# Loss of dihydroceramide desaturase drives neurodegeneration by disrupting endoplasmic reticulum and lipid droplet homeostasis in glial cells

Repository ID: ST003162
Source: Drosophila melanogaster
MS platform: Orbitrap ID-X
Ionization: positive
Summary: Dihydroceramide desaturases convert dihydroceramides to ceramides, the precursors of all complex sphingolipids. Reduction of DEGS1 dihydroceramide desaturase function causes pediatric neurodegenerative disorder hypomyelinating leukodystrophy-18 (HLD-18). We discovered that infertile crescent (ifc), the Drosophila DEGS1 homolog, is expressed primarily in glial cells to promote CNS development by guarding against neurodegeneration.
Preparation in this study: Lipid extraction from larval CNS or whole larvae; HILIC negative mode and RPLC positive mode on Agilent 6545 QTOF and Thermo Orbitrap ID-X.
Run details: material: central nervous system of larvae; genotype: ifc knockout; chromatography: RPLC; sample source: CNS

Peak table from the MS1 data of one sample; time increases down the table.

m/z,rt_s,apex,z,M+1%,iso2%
462.845,809,1.2e5,-,-,-
881.515,813,2.8e5,1,53,15
859.533,813,2.8e5,1,43,15
903.497,813,9.6e4,1,56,22
599.503,813,2.3e5,1,45,12
762.528,813,7.0e4,1,48,-
1057.478,813,6.9e4,1,49,20
904.590,814,2.2e5,1,56,16
1079.460,814,6.8e4,1,47,21
1101.441,814,4.1e4,-,-,-
529.392,814,6.5e4,-,-,-
616.497,814,4.6e4,1,40,-
574.450,815,4.9e4,-,-,-
708.457,815,4.2e4,1,41,-
626.499,816,4.0e4,-,-,-
547.403,817,4.9e4,1,34,-
304.888,817,5.9e4,-,-,-
531.408,818,4.1e4,-,-,-
642.210,820,2.1e5,1,50,32
327.895,820,7.9e4,-,-,-
670.242,820,5.1e4,1,66,32
264.899,821,6.9e4,-,-,-
670.468,823,2.9e5,1,44,-
754.562,823,1.3e5,1,55,-
726.530,823,9.9e4,1,46,11
1004.440,823,9.3e4,-,-,-
253.239,823,8.9e4,1,19,-
653.441,824,4.9e4,1,54,-
822.460,824,4.4e4,1,45,-
321.878,824,4.2e4,-,-,-
711.494,824,5.9e4,-,-,-
828.476,824,1.2e5,1,53,-
829.570,824,9.4e4,1,53,17
982.458,824,8.3e4,1,61,19
960.476,824,6.0e4,1,52,-
1026.421,824,5.8e4,1,40,-
1005.443,824,4.2e4,1,31,-
780.554,828,2.6e5,-,-,-
633.497,828,6.6e4,1,45,-
781.557,829,1.3e5,-,-,-
1006.766,829,7.0e4,-,-,-
696.541,829,5.2e4,1,45,-
662.476,829,4.5e4,1,30,-
727.508,830,1.7e5,-,-,-
225.207,830,1.2e5,-,-,-
452.395,830,4.2e4,-,-,-
946.432,830,5.6e4,-,-,-
734.473,831,1.3e5,-,-,-
903.471,831,6.5e4,1,34,-
925.453,831,4.5e4,-,-,-
503.887,831,8.2e4,2,58,-
728.511,831,4.8e4,-,-,-
1100.413,831,4.1e4,1,48,-
880.486,831,3.9e4,1,38,-
811.482,831,6.7e4,1,43,-
924.450,832,9.2e4,-,-,-
735.476,832,5.7e4,1,25,-
902.468,832,1.4e5,-,-,-
794.492,832,4.8e4,-,-,-
788.478,832,4.7e4,-,-,-
618.513,833,2.9e5,1,43,7
539.374,833,9.8e4,1,35,-
590.481,833,7.7e4,1,36,-
575.445,833,5.3e4,-,-,-
561.430,834,7.6e4,1,18,-
552.197,835,1.0e5,1,40,-
823.604,835,9.8e4,1,47,18
810.521,837,2.7e5,-,-,-
853.481,837,1.6e5,-,-,-
1007.463,837,1.2e5,1,47,-
726.522,837,6.1e4,-,-,-
1051.426,837,6.0e4,1,52,-
737.510,838,6.2e4,1,60,-
847.466,838,5.4e4,1,47,-
696.483,838,2.8e5,1,50,10
752.546,838,1.1e5,1,51,-
1029.444,838,9.7e4,1,44,-
854.484,838,8.2e4,-,-,-
811.524,838,7.1e4,1,18,-
551.494,838,5.5e4,-,-,-
1045.410,838,4.0e4,-,-,-
896.622,838,4.0e4,1,55,-
780.577,839,1.4e5,1,53,14
652.515,839,5.8e4,1,39,-
582.473,839,5.0e4,1,36,-
610.504,840,4.4e4,1,47,-
636.460,840,1.7e5,-,-,-
637.464,842,6.3e4,-,-,-
612.483,844,1.0e5,1,48,-
972.447,845,1.8e5,-,-,-
1127.432,845,4.8e4,-,-,-
820.507,846,1.9e5,-,-,-
831.658,846,1.6e5,1,49,20
966.431,846,1.1e5,1,32,-
944.450,846,1.1e5,1,49,15
815.494,846,6.9e4,-,-,-
851.994,846,6.0e4,-,-,-
811.482,846,5.5e4,-,-,-
952.471,846,5.2e4,-,-,-
1142.396,846,4.9e4,1,63,-
